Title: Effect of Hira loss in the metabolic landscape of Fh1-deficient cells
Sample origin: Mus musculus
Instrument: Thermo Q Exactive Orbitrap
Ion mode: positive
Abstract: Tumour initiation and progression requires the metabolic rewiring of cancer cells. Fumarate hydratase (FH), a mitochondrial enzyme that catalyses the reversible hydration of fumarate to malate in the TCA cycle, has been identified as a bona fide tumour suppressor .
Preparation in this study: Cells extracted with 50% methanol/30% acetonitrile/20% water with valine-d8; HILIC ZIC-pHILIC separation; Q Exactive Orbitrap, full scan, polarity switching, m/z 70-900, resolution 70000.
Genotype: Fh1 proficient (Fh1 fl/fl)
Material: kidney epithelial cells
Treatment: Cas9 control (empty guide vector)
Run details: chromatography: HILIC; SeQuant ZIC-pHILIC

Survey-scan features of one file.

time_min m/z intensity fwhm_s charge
16.83 128.953 5.0e8 17 1
16.83 168.946 9.0e7 17 1
16.83 548.865 1.2e7 13 1
16.85 380.900 2.0e7 14 1
16.85 526.883 1.4e7 14 1
16.85 105.042 6.2e6 6 -
16.85 358.918 4.9e6 15 1
16.85 442.900 2.8e6 14 -
16.87 106.972 6.2e6 9 -
16.91 462.820 3.1e6 8 -
16.93 290.884 1.7e7 9 1
16.93 334.874 1.1e7 9 1
16.93 356.855 7.8e6 8 1
16.93 396.848 5.2e6 8 1
16.93 418.856 4.9e6 8 -
16.93 480.856 3.9e6 8 1
16.93 542.857 3.5e6 8 1
16.93 440.838 3.1e6 8 -
16.93 502.838 2.7e6 7 -
16.94 250.891 2.8e7 9 1
16.94 78.956 1.1e7 3 -
16.94 312.892 6.6e6 10 1
16.94 268.902 4.3e6 10 -
16.94 396.874 4.3e6 9 1
16.94 224.912 2.7e6 10 -
16.96 184.920 2.3e7 10 -
16.96 78.956 1.7e7 6 -
16.98 144.927 1.1e8 12 1
16.98 266.865 1.4e7 9 1
16.98 306.858 7.0e6 9 1
16.98 350.848 5.1e6 9 1
16.98 328.866 3.2e6 8 1
16.98 372.829 3.1e6 8 -
17.00 160.901 4.1e7 12 1
17.00 78.956 1.6e7 7 -
17.00 200.894 1.1e7 10 -
17.00 79.021 3.4e6 25 -
17.02 94.930 7.1e6 13 -
17.02 282.839 4.7e6 9 -
17.04 176.875 6.4e6 9 -
17.10 101.071 3.0e6 13 -
17.18 250.051 2.9e7 36 1
17.18 101.071 3.9e6 5 -
17.22 95.060 4.5e6 15 -
17.22 104.071 2.9e6 8 -
17.37 95.060 3.4e6 9 -
17.45 95.060 3.6e6 6 -
17.57 104.070 3.1e6 6 -
17.67 104.071 3.2e6 5 -
17.83 101.071 5.0e6 21 -
17.83 95.060 4.1e6 24 -
17.95 95.060 3.7e6 5 -
18.06 445.164 4.9e6 47 1
18.12 112.087 8.4e6 112 1
18.12 101.071 6.0e6 12 1
18.12 104.071 4.9e6 59 -
18.12 95.060 4.9e6 17 1
18.12 79.021 4.5e6 47 -
18.12 83.060 2.9e6 20 -
18.32 101.071 5.2e6 20 -
18.32 95.060 4.1e6 26 -
18.38 186.124 3.0e6 169 1
18.40 271.143 3.4e7 30 1
18.56 79.021 3.1e6 11 -
18.73 95.060 3.4e6 17 -
18.75 101.071 3.8e6 19 -
18.75 79.021 3.2e6 9 1
18.97 104.070 3.7e6 5 -
19.05 104.071 4.0e6 5 -
19.05 95.060 3.2e6 9 -
19.07 112.087 6.6e6 42 -
19.07 101.071 3.8e6 14 -
19.19 445.164 6.3e6 71 1
19.38 104.070 4.7e6 7 -
19.38 79.021 4.3e6 34 -
19.44 104.070 4.0e6 12 -
19.44 95.060 3.8e6 28 -
19.52 423.182 4.0e6 71 -
19.66 79.021 6.0e6 13 -
19.66 101.071 5.3e6 33 -
19.66 95.060 4.8e6 9 -
19.72 112.087 4.2e6 12 -
19.90 79.021 4.6e6 17 -
19.90 112.087 3.9e6 21 -
19.90 104.071 3.8e6 13 -
19.99 79.021 4.1e6 8 -
20.27 79.021 4.1e6 17 -
20.27 104.070 2.9e6 7 -
20.41 79.021 3.0e6 6 -
20.47 95.060 3.2e6 8 -
20.51 79.021 4.5e6 12 -
20.51 101.071 3.5e6 6 -
20.51 423.182 3.2e6 41 1
20.59 304.248 6.7e6 270 -
20.59 104.071 5.5e6 24 -
20.63 95.060 4.5e6 5 -
20.69 79.021 3.5e6 9 -
20.74 95.060 4.8e6 11 -
20.86 214.091 1.5e7 77 1
20.88 104.071 8.3e6 12 -
